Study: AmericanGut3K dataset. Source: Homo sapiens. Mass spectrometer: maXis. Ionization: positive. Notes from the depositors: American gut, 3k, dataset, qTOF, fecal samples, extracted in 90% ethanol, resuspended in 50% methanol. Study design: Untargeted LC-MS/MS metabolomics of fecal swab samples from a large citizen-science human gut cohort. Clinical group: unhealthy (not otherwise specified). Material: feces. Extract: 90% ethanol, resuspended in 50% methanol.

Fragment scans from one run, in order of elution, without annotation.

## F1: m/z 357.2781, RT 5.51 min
91.0534 (197), 107.0832 (248), 123.1255 (209), 149.0626 (316), 153.1296 (237), 157.0999 (197), 163.1541 (209), 173.0600 (197), 214.2391 (243), 242.2468 (192), 251.2051 (265), 260.1671 (282), 294.2852 (356), 332.2034 (327), 339.2620 (220), 341.2483 (384), 355.2649 (231), 357.2785 (999)

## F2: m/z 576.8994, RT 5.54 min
101.0704 (112), 131.0860 (43), 133.0862 (46), 187.0773 (90), 217.9206 (127), 239.1390 (40), 261.1909 (45), 275.2026 (43), 321.1922 (37), 372.8221 (999), 373.8223 (61), 379.3353 (37), 439.2680 (77), 441.2647 (43), 501.2802 (78), 519.2578 (46), 538.0703 (40), 558.3696 (39)

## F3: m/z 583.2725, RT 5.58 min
89.0612 (65), 131.0871 (96), 133.1001 (64), 201.1620 (70), 260.2023 (61), 401.2298 (73), 403.2091 (70), 461.2516 (62), 462.2625 (47), 463.2283 (86), 464.2363 (53), 521.2818 (121), 522.2662 (47), 523.2546 (210), 524.2547 (38), 558.0168 (67), 581.2939 (734), 583.2783 (999)

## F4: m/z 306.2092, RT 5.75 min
74.9992 (83), 98.9862 (92), 113.0860 (89), 121.1002 (122), 149.1022 (95), 151.0957 (101), 173.0842 (214), 185.9118 (86), 195.1401 (83), 229.1452 (518), 244.1732 (999), 245.1725 (155), 253.1319 (110), 261.0388 (95), 283.7156 (86), 304.1878 (77), 304.2295 (104), 306.2077 (874)

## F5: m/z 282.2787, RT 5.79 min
79.0538 (72), 83.0858 (121), 89.0591 (55), 109.0985 (64), 135.1210 (92), 145.0996 (50), 150.1367 (62), 151.0627 (67), 154.9284 (77), 158.1050 (67), 163.1481 (124), 209.1775 (72), 224.1420 (79), 224.2122 (67), 253.2709 (57), 264.1995 (55), 264.2734 (69), 282.2818 (999)

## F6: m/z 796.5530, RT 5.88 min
133.0869 (52), 155.1418 (25), 207.1417 (28), 265.1591 (24), 282.2792 (68), 290.2975 (27), 297.7677 (27), 300.2809 (43), 337.1860 (31), 384.9940 (27), 405.3472 (24), 618.3594 (29), 738.3775 (33), 760.3556 (32), 793.5643 (29), 794.5227 (34), 794.9861 (31), 796.5481 (999)

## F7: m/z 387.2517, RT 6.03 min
84.0798 (94), 95.0822 (21), 115.0862 (35), 129.1048 (57), 130.0881 (26), 136.1194 (27), 147.1140 (40), 241.1998 (20), 265.2097 (20), 268.2655 (20), 309.2818 (21), 322.3083 (43), 335.6738 (28), 370.2931 (28), 385.1820 (56), 385.2389 (34), 385.3416 (222), 387.2503 (999)

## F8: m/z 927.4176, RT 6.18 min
133.0889 (73), 197.1339 (68), 282.2777 (88), 302.3113 (62), 305.2241 (112), 365.2473 (86), 687.3383 (65), 747.3565 (98), 807.3795 (170), 808.3881 (62), 865.4079 (87), 867.4046 (287), 868.4085 (159), 923.5666 (100), 924.5886 (79), 925.4373 (308), 925.5557 (282), 927.4246 (999)

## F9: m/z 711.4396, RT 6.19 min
85.1003 (188), 89.0605 (610), 131.0728 (128), 133.0870 (686), 166.0911 (148), 177.1132 (343), 221.1386 (239), 291.2311 (196), 407.2057 (146), 469.2567 (130), 649.3129 (177), 703.7749 (132), 704.1074 (219), 707.8049 (143), 709.3408 (824), 709.4530 (534), 709.7847 (645), 711.4393 (999)

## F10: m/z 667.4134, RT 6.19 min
85.1001 (183), 87.0449 (155), 89.0602 (437), 121.0643 (114), 133.0856 (572), 144.0763 (135), 177.1122 (404), 221.1381 (229), 247.2059 (102), 291.2332 (273), 333.2145 (110), 407.2058 (127), 451.2273 (116), 495.2552 (107), 661.7341 (138), 665.4237 (440), 665.7586 (285), 667.4103 (999)

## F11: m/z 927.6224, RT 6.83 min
89.0607 (11), 133.0854 (20), 199.1500 (9), 505.3200 (9), 565.3529 (14), 625.3719 (10), 685.3951 (20), 745.4231 (23), 805.4370 (15), 865.4583 (30), 866.4684 (22), 923.4944 (32), 923.6754 (92), 924.4984 (29), 924.6745 (28), 925.4764 (247), 925.6738 (10), 927.6229 (999)

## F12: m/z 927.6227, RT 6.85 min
133.0872 (20), 177.1145 (16), 565.3505 (22), 625.3759 (34), 626.3729 (15), 685.3962 (30), 745.4138 (45), 746.4296 (15), 805.4335 (43), 864.4771 (17), 865.4609 (42), 866.4551 (24), 923.4998 (35), 923.6745 (64), 924.5037 (26), 924.6714 (19), 925.4786 (334), 927.6227 (999)

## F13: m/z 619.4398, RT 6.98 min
243.9412 (23), 245.9374 (30), 247.9335 (30), 267.9419 (25), 274.9342 (18), 287.9482 (26), 289.9425 (27), 331.9528 (29), 349.9648 (17), 393.9714 (37), 413.9777 (32), 415.9720 (18), 455.9871 (25), 475.9948 (32), 477.9903 (35), 540.0066 (98), 558.0188 (37), 619.4395 (999)

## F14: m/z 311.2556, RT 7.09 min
83.0855 (83), 84.0888 (75), 95.0853 (108), 98.1050 (59), 149.1375 (95), 155.0833 (75), 163.1464 (67), 183.0742 (85), 193.0129 (80), 201.1281 (65), 219.2099 (134), 239.1824 (57), 269.2833 (103), 293.2815 (101), 293.3366 (90), 294.3157 (62), 309.3165 (83), 311.2545 (999)

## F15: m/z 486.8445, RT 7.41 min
85.1006 (231), 89.0598 (999), 111.0745 (190), 133.0877 (513), 155.1051 (198), 166.0923 (524), 177.1136 (869), 188.1043 (334), 210.1149 (380), 221.1425 (315), 232.1298 (212), 254.1429 (329), 264.2659 (231), 315.2328 (315), 373.2097 (646), 373.7110 (252), 478.3312 (815), 486.8463 (228)

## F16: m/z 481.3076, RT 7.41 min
85.0988 (71), 89.0591 (316), 111.1162 (53), 133.0856 (213), 144.0828 (72), 166.0932 (73), 177.1126 (123), 210.1100 (52), 239.2382 (66), 240.1995 (54), 243.1262 (52), 264.2702 (56), 283.2645 (544), 284.2663 (161), 476.3521 (65), 479.3141 (54), 479.3418 (63), 481.3080 (999)

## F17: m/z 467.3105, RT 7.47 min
81.0716 (72), 85.1005 (158), 89.0610 (70), 117.0919 (66), 123.1234 (66), 133.0848 (181), 140.1547 (55), 166.0920 (108), 177.1133 (61), 213.0922 (88), 221.1402 (65), 227.1794 (57), 428.3697 (99), 449.3858 (70), 464.3790 (140), 464.8420 (62), 465.3152 (104), 467.3129 (999)

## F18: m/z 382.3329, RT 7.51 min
81.0683 (40), 109.1037 (54), 110.1042 (37), 115.0887 (147), 118.0875 (999), 119.0920 (51), 123.8610 (37), 125.0928 (32), 132.1015 (42), 147.0524 (32), 163.1471 (39), 265.2499 (84), 336.3291 (50), 339.3322 (37), 365.3236 (61), 380.3203 (67), 380.3706 (56), 382.3353 (517)

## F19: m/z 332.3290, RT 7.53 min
91.0542 (192), 92.0561 (12), 95.0864 (9), 121.0496 (10), 123.1138 (10), 165.1119 (10), 173.1358 (10), 193.1326 (10), 227.1942 (14), 233.1583 (13), 240.2693 (189), 241.2709 (91), 282.3167 (19), 308.8924 (14), 312.3297 (32), 330.2582 (11), 330.3296 (15), 332.3318 (999)

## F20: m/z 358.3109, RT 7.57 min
89.0586 (47), 105.0681 (52), 109.0984 (38), 121.1043 (54), 141.0948 (47), 147.1164 (64), 187.0586 (35), 219.2204 (41), 241.2092 (41), 255.2362 (36), 268.3016 (70), 269.2274 (52), 283.3230 (40), 296.2564 (46), 321.2563 (48), 338.3020 (36), 342.3109 (53), 358.3135 (999)

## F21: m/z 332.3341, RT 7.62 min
89.0567 (6), 91.0155 (6), 91.0549 (156), 122.1024 (6), 147.1125 (6), 171.1166 (7), 187.1042 (6), 201.1572 (6), 240.2674 (213), 241.2723 (58), 269.3140 (6), 296.7953 (9), 305.0787 (6), 312.3224 (9), 330.2768 (7), 330.3399 (18), 330.7490 (7), 332.3315 (999)

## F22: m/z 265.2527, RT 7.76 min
81.0693 (109), 95.0887 (232), 99.0817 (65), 109.0988 (60), 110.1089 (104), 111.0815 (172), 111.1164 (145), 135.1109 (60), 151.1161 (79), 151.1521 (93), 161.1347 (60), 165.0902 (79), 177.1708 (101), 191.1802 (87), 243.0570 (65), 247.1454 (65), 247.2406 (287), 265.2496 (999)

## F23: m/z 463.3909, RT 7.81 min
83.0879 (257), 109.0890 (240), 133.0967 (438), 137.1299 (286), 177.0918 (386), 178.1201 (263), 219.2117 (292), 281.0604 (245), 297.2829 (438), 333.2499 (228), 399.3663 (269), 403.3165 (269), 405.2969 (999), 406.3000 (380), 443.3605 (444), 445.3816 (228), 461.3661 (286), 463.3855 (637)

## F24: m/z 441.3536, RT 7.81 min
93.0701 (187), 97.1018 (279), 107.0893 (220), 109.0986 (197), 111.1208 (204), 123.1173 (345), 137.1315 (269), 151.1451 (246), 153.1638 (171), 165.0863 (174), 263.2761 (168), 301.2909 (174), 324.3276 (246), 383.3176 (187), 438.2855 (200), 439.3022 (332), 439.3651 (184), 441.3557 (999)

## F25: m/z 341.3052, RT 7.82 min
83.0484 (99), 83.0855 (73), 85.0624 (81), 91.0584 (71), 95.0843 (81), 97.1021 (109), 111.0769 (68), 115.0443 (89), 123.0833 (76), 125.1360 (81), 137.1358 (86), 298.2769 (66), 308.2990 (76), 312.3070 (71), 324.3208 (104), 339.2900 (144), 339.3269 (81), 341.3028 (999)

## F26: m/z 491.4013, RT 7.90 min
81.0700 (63), 97.1041 (40), 99.0461 (46), 111.1202 (43), 133.0859 (49), 183.0969 (44), 239.1487 (54), 283.2594 (65), 297.2292 (46), 297.2788 (999), 298.2834 (456), 311.2910 (71), 319.2646 (59), 377.1923 (63), 416.2886 (48), 431.3132 (69), 488.4399 (47), 489.3499 (74)

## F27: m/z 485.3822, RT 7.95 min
85.0996 (11), 107.0836 (8), 115.1148 (8), 117.0927 (6), 150.0853 (8), 154.0992 (9), 166.0883 (7), 247.1334 (9), 259.1151 (7), 267.2729 (13), 291.3049 (8), 311.2955 (125), 312.3008 (17), 321.7360 (7), 482.3639 (8), 483.3004 (13), 483.3563 (24), 485.3812 (999)

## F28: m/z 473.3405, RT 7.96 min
81.0697 (64), 89.0620 (204), 109.1025 (160), 115.1046 (52), 124.0821 (71), 129.0770 (47), 132.1012 (73), 133.0848 (269), 135.1202 (44), 147.0679 (51), 177.1162 (134), 265.1647 (58), 274.2677 (44), 309.2820 (54), 311.2936 (999), 312.2986 (200), 470.3481 (115), 471.3675 (80)

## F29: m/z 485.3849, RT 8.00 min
81.0697 (32), 83.0866 (30), 95.0823 (24), 179.1438 (15), 205.1292 (15), 223.1515 (16), 263.1506 (16), 277.2225 (15), 284.2766 (22), 358.0232 (15), 363.3121 (18), 409.3579 (23), 467.4284 (17), 479.0344 (16), 482.3963 (29), 483.3296 (398), 483.3958 (25), 485.3806 (999)

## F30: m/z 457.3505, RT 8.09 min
109.0951 (79), 120.0802 (85), 188.1529 (63), 205.1497 (59), 241.1944 (59), 282.2752 (72), 303.2903 (63), 311.2941 (999), 312.2940 (189), 314.3126 (59), 362.4020 (72), 376.7984 (88), 390.3830 (74), 411.3246 (61), 455.3560 (140), 455.3873 (146), 455.4303 (112), 457.3562 (500)

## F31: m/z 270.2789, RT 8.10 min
81.0703 (47), 83.0852 (86), 97.1012 (151), 109.0955 (58), 111.1201 (86), 141.1262 (62), 167.1760 (40), 270.2758 (999)

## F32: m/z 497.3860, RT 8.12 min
81.0729 (673), 119.0848 (397), 123.1145 (316), 135.0661 (316), 135.1181 (397), 137.1288 (500), 139.1083 (397), 144.0683 (316), 151.1558 (377), 166.1615 (377), 191.1756 (448), 257.1958 (469), 284.3051 (428), 311.2947 (999), 314.2959 (397), 317.3099 (489), 318.3182 (448), 495.4020 (377)

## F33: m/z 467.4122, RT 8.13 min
123.1171 (357), 163.1509 (401), 164.1423 (357), 177.1635 (285), 179.1799 (268), 189.1607 (339), 230.1595 (268), 255.2304 (268), 283.2625 (410), 284.2678 (303), 375.3599 (999), 394.3704 (268), 403.2090 (294), 403.3173 (277), 446.3836 (384), 449.4054 (437), 465.3242 (464), 467.4163 (794)

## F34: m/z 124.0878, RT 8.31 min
123.0639 (13), 123.0926 (130), 124.0407 (18), 124.0872 (999)

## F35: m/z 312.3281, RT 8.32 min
85.1015 (100), 93.0706 (49), 95.0834 (63), 111.0782 (47), 113.1331 (49), 121.0998 (44), 131.0878 (47), 147.1148 (42), 171.1736 (46), 195.1772 (72), 201.1654 (93), 205.1994 (119), 293.2824 (42), 294.0405 (37), 294.2516 (51), 310.3132 (44), 310.3448 (58), 312.3268 (999)

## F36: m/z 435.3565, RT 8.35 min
84.0823 (69), 98.9843 (999), 116.9985 (58), 152.0695 (107), 170.0874 (63), 224.2405 (75), 235.2532 (48), 236.2375 (163), 252.2728 (46), 264.2702 (72), 311.2950 (48), 361.7405 (45), 375.1992 (55), 393.3005 (250), 433.2923 (61), 433.3208 (101), 433.4092 (49), 435.3590 (70)

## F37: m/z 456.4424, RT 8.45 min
109.1022 (54), 173.1341 (58), 200.2002 (246), 212.2361 (77), 232.1186 (59), 235.1718 (56), 238.2535 (264), 256.2636 (346), 273.2253 (54), 274.2749 (190), 284.2925 (81), 302.2637 (64), 420.4124 (59), 437.3539 (129), 438.4301 (999), 439.4346 (538), 454.3915 (84), 456.4391 (760)

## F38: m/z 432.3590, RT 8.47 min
98.9839 (999), 158.9685 (64), 164.0812 (177), 189.0907 (193), 189.1285 (68), 191.1086 (651), 192.1139 (189), 207.1424 (64), 231.1453 (83), 245.2236 (105), 325.3116 (373), 375.3424 (70), 412.3683 (75), 414.3389 (81), 415.3588 (75), 430.3310 (157), 430.3677 (187), 432.3586 (393)

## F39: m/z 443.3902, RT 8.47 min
83.0841 (90), 119.0858 (72), 121.0606 (105), 121.1004 (119), 135.1144 (116), 167.1742 (79), 175.1089 (127), 177.1602 (75), 231.1891 (90), 284.2982 (81), 327.2872 (134), 401.3472 (83), 405.3343 (75), 423.3528 (79), 424.3730 (72), 441.3232 (154), 441.3730 (72), 443.3864 (999)

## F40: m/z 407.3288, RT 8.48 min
83.0864 (81), 98.9841 (999), 123.1155 (68), 130.0780 (71), 151.0750 (119), 161.1301 (124), 175.0382 (71), 321.2730 (71), 349.0571 (76), 360.1983 (73), 362.3275 (73), 363.2651 (73), 379.3715 (81), 390.3375 (73), 405.1776 (101), 405.2703 (78), 405.3218 (572), 407.3338 (665)

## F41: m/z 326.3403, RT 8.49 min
83.0845 (114), 95.0852 (56), 111.0756 (82), 111.1178 (51), 125.1309 (82), 137.0950 (45), 141.0727 (56), 185.1320 (47), 195.2135 (65), 209.1160 (67), 256.2679 (65), 271.2372 (51), 284.2953 (999), 285.2977 (181), 286.3016 (58), 291.2039 (54), 324.3318 (91), 326.3452 (725)

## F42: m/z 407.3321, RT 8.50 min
80.9738 (97), 83.0907 (155), 98.9846 (990), 99.0079 (100), 123.1190 (91), 129.0688 (85), 133.0818 (111), 137.0588 (111), 151.1543 (164), 191.1066 (97), 200.1621 (108), 223.1118 (149), 276.2344 (94), 332.2909 (85), 355.9306 (100), 360.8023 (108), 405.3172 (756), 407.3315 (999)

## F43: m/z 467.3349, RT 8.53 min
109.0481 (13), 127.0730 (31), 139.0716 (31), 145.0989 (12), 153.0941 (13), 250.2541 (73), 264.7861 (13), 280.7288 (15), 345.3545 (14), 413.8422 (12), 415.8260 (15), 447.3975 (18), 449.4042 (17), 450.4323 (20), 451.4330 (17), 464.3772 (64), 465.3674 (35), 467.3339 (999)

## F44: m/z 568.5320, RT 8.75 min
132.1012 (82), 142.1340 (54), 240.2649 (50), 252.2668 (207), 270.2818 (370), 298.2745 (62), 310.3105 (100), 315.1810 (57), 532.5165 (53), 534.5131 (72), 549.5029 (69), 550.5179 (933), 551.5253 (382), 552.5320 (86), 565.5769 (126), 566.5135 (99), 566.5730 (69), 568.5275 (999)

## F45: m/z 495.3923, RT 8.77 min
97.1024 (27), 98.9847 (999), 116.9950 (40), 267.1724 (142), 268.1772 (25), 435.3597 (124), 436.3595 (63), 457.3449 (32), 493.3458 (58)

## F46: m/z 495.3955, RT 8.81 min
98.9844 (999), 116.9976 (36), 151.1500 (21), 267.1714 (153), 268.1735 (20), 435.3587 (136), 436.3716 (45), 457.3501 (36), 493.3854 (31), 495.3952 (47)

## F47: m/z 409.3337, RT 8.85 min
81.0692 (22), 83.0875 (20), 98.9842 (130), 109.1006 (18), 155.0912 (14), 163.1454 (12), 164.0200 (13), 166.0845 (12), 184.0762 (34), 197.0830 (76), 207.2118 (19), 223.1318 (12), 228.2764 (14), 243.7927 (15), 357.3578 (18), 368.3529 (14), 407.3342 (183), 409.3353 (999)

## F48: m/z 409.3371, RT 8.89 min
97.1030 (17), 98.9846 (169), 109.1013 (15), 115.0617 (14), 123.0295 (17), 151.1541 (17), 163.1466 (21), 177.1672 (19), 184.0767 (32), 189.1633 (16), 191.1697 (17), 197.0834 (47), 211.0979 (26), 225.1125 (25), 331.3341 (15), 359.3759 (17), 407.3380 (136), 409.3344 (999)

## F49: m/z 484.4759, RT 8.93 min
95.0871 (48), 200.2009 (185), 228.2339 (92), 238.2531 (77), 254.2840 (50), 256.2643 (126), 264.2682 (184), 266.2859 (165), 267.2872 (83), 284.2958 (386), 302.3061 (66), 303.3067 (60), 448.4552 (72), 464.4464 (100), 466.4618 (999), 467.4647 (378), 468.4662 (92), 484.4729 (932)

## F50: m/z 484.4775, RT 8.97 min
95.0857 (98), 183.1771 (46), 200.2006 (300), 216.1073 (42), 228.2361 (55), 254.2835 (80), 256.2633 (63), 264.2689 (49), 266.2821 (180), 267.2888 (40), 284.2945 (350), 285.2993 (61), 302.3078 (130), 448.4519 (74), 449.4516 (56), 466.4628 (984), 467.4663 (380), 484.4718 (999)

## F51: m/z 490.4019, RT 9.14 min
98.9858 (17), 150.0680 (158), 151.0769 (348), 152.0809 (47), 180.0792 (60), 181.0874 (17), 191.1079 (30), 203.1052 (23), 223.0966 (75), 224.1034 (71), 225.1141 (392), 226.1140 (43), 238.1212 (17), 416.3618 (64), 446.3760 (42), 487.3624 (64), 488.3706 (34), 490.4017 (999)

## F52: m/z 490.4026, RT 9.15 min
98.9838 (30), 123.0798 (23), 135.0801 (18), 150.0685 (141), 151.0751 (317), 152.0804 (41), 165.0922 (20), 177.0868 (20), 180.0756 (26), 191.1068 (38), 223.0972 (58), 224.1039 (71), 225.1115 (423), 226.1167 (40), 416.3652 (43), 487.3638 (17), 488.3477 (17), 490.4018 (999)

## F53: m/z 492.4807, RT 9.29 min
81.0733 (55), 98.9200 (41), 98.9842 (999), 116.9952 (65), 187.0377 (154), 188.0378 (51), 250.2495 (56), 264.2668 (447), 265.2724 (138), 267.1719 (163), 282.2823 (60), 367.3570 (53), 435.3645 (294), 453.3325 (342), 454.3401 (97), 474.4583 (82), 490.4023 (50), 492.4759 (373)

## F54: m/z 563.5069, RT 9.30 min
97.1027 (69), 126.0673 (73), 238.2559 (95), 256.2635 (152), 264.2683 (71), 281.2963 (131), 282.2793 (891), 283.2844 (109), 299.3060 (189), 309.3268 (157), 310.3120 (999), 311.3152 (187), 327.3368 (100), 542.4851 (75), 544.5097 (172), 545.5200 (140), 561.3203 (125), 561.4084 (92)

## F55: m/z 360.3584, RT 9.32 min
91.0544 (136), 92.0581 (30), 129.0194 (10), 139.9880 (11), 192.1804 (8), 193.0859 (7), 219.9584 (7), 268.3011 (144), 269.3036 (58), 303.8107 (7), 303.9397 (10), 318.1785 (15), 344.7684 (10), 358.1566 (7), 358.2547 (13), 358.3445 (16), 360.3636 (999)

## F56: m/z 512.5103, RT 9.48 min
81.0692 (37), 228.2324 (54), 238.2544 (97), 242.2492 (130), 252.2701 (157), 256.2628 (144), 257.2648 (55), 264.2681 (37), 266.2863 (69), 270.2805 (268), 284.2963 (197), 288.2879 (41), 476.4873 (94), 492.4791 (37), 494.4946 (863), 495.4961 (367), 496.5037 (42), 512.5049 (999)

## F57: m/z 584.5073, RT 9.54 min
97.1020 (87), 123.1197 (55), 141.1275 (65), 191.1758 (42), 245.2253 (54), 247.2394 (44), 262.2549 (115), 263.2408 (78), 264.2647 (50), 265.2591 (82), 281.2483 (182), 282.2498 (54), 283.2645 (177), 284.2611 (48), 299.2578 (999), 300.2611 (222), 570.5179 (43), 584.5005 (618)

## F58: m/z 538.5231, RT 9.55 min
101.0725 (734), 236.2356 (327), 239.2581 (267), 252.2711 (254), 256.2632 (296), 264.2659 (618), 265.2753 (553), 282.2816 (202), 284.2933 (176), 518.4891 (472), 519.4990 (340), 520.5114 (999), 521.5075 (275), 524.4968 (171), 535.4825 (285), 536.4446 (234), 536.4915 (161), 538.5230 (903)

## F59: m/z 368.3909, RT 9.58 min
79.0519 (50), 102.0914 (56), 116.1117 (65), 145.0895 (45), 173.1051 (56), 186.1143 (36), 187.1203 (83), 200.1841 (81), 209.2136 (50), 281.7276 (59), 291.1567 (59), 300.9922 (43), 324.3224 (81), 354.2952 (43), 366.3242 (43), 366.3716 (128), 368.3891 (999)

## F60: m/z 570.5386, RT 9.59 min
109.1007 (63), 207.1031 (146), 262.2505 (91), 264.2689 (879), 265.2705 (79), 266.2861 (133), 267.2322 (77), 268.2662 (76), 282.2769 (75), 284.2955 (448), 285.2999 (94), 534.5264 (194), 535.5287 (69), 552.5333 (563), 553.5474 (142), 567.4675 (124), 568.4550 (124), 570.5402 (999)

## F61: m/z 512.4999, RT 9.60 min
97.1014 (41), 228.2326 (280), 229.2353 (47), 238.2537 (45), 254.2868 (48), 256.2634 (122), 266.2836 (175), 267.2863 (51), 284.2947 (335), 285.2998 (133), 286.2744 (35), 302.3075 (54), 312.3253 (71), 476.4857 (85), 494.4948 (988), 495.4983 (360), 496.4936 (50), 512.5035 (999)

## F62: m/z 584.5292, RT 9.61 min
81.0706 (64), 247.2450 (47), 252.2719 (150), 262.2516 (124), 264.2700 (999), 265.2555 (198), 266.2596 (74), 270.2792 (82), 280.2621 (68), 282.2816 (136), 283.2632 (434), 506.5042 (62), 524.5064 (320), 525.5062 (139), 552.5054 (73), 566.5146 (248), 567.5280 (75), 570.5247 (659)

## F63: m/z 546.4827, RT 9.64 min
109.0795 (168), 140.0428 (132), 171.0997 (136), 251.2557 (145), 253.2699 (186), 262.2527 (395), 264.2710 (999), 268.2603 (213), 270.2785 (209), 286.2758 (236), 293.2997 (222), 363.1875 (141), 479.3335 (186), 532.5128 (209), 543.4305 (168), 544.3974 (290), 544.4355 (286), 544.5108 (613)

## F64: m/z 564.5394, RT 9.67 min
252.2673 (110), 262.2547 (205), 264.2698 (954), 265.2722 (332), 282.2797 (679), 284.2956 (254), 285.3036 (146), 310.3139 (236), 311.3079 (112), 527.5052 (128), 529.5214 (151), 544.5101 (999), 545.5066 (417), 546.5267 (879), 547.5331 (313), 548.5394 (175), 561.3341 (108), 564.5357 (930)

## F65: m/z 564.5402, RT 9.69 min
238.2502 (131), 256.2647 (92), 264.2658 (362), 265.2740 (76), 282.2777 (196), 284.2939 (306), 310.3173 (128), 328.3366 (113), 430.3865 (79), 528.5064 (136), 544.4185 (86), 544.5128 (338), 545.4995 (94), 546.5258 (791), 547.5322 (254), 561.3171 (97), 561.4108 (76), 564.5367 (999)

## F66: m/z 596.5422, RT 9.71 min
111.1199 (131), 139.0713 (114), 152.0925 (152), 165.1044 (145), 166.1005 (111), 252.2730 (287), 264.2660 (919), 265.2722 (432), 281.2777 (121), 282.2973 (118), 283.2841 (245), 297.2419 (128), 337.2590 (128), 578.5312 (207), 593.4399 (332), 593.5206 (501), 594.5080 (162), 596.5421 (999)

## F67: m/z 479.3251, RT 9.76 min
98.9848 (663), 110.1048 (64), 119.0861 (49), 122.0954 (51), 163.1532 (61), 267.1735 (205), 292.1411 (41), 308.0688 (72), 311.1418 (59), 351.2585 (56), 361.3596 (56), 435.3546 (100), 436.3630 (41), 464.3829 (51), 476.4046 (95), 477.2905 (54), 477.4113 (118), 479.3229 (999)

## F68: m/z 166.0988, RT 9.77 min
107.0678 (37), 116.9945 (32), 124.0870 (633), 125.0740 (69), 125.0898 (60), 126.0652 (24), 148.0848 (27), 148.1072 (17), 149.0363 (16), 149.0768 (30), 166.0978 (999)

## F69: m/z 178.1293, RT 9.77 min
139.0955 (781), 140.0690 (718), 149.0716 (906), 149.1112 (999), 153.0656 (812), 161.1065 (812)

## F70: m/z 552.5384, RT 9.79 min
81.0736 (94), 95.0881 (98), 250.2535 (196), 251.2614 (87), 252.2717 (237), 264.2686 (356), 268.2769 (87), 270.2841 (308), 288.2895 (265), 489.5304 (98), 532.5082 (707), 533.5135 (153), 534.5237 (999), 535.5289 (365), 549.5114 (260), 550.4523 (189), 550.5134 (130), 552.5370 (983)

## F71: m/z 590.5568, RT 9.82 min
252.2704 (96), 264.2701 (999), 265.2741 (329), 266.2855 (93), 284.2972 (249), 285.2980 (87), 552.5288 (115), 570.3090 (88), 570.5240 (483), 571.5277 (322), 572.5403 (665), 573.5429 (242), 574.5521 (86), 587.4169 (115), 587.5572 (191), 588.4677 (160), 588.5494 (132), 590.5504 (538)

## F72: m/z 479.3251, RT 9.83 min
98.9856 (210), 116.9910 (37), 133.0843 (37), 162.1192 (65), 259.2426 (42), 267.1648 (78), 268.1666 (37), 270.2420 (45), 341.9961 (31), 361.2711 (42), 378.7111 (36), 383.3216 (32), 476.0491 (34), 476.2753 (45), 476.3972 (55), 476.4311 (76), 477.4150 (50), 479.3259 (999)

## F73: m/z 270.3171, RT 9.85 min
85.0997 (58), 111.1134 (53), 123.0807 (46), 126.1340 (44), 142.0667 (46), 148.0848 (41), 156.0113 (60), 173.0855 (41), 177.1500 (60), 190.1463 (48), 227.2465 (62), 228.1211 (46), 230.1473 (78), 231.1340 (44), 270.3141 (999)

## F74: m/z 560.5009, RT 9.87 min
89.0566 (91), 93.0710 (96), 95.0793 (115), 97.0993 (96), 124.0876 (163), 126.0654 (91), 165.0943 (169), 178.1765 (86), 189.1672 (99), 264.2671 (163), 266.2787 (161), 282.2794 (96), 539.4765 (96), 543.4960 (99), 544.5221 (104), 546.5171 (161), 558.4495 (129), 560.5089 (999)
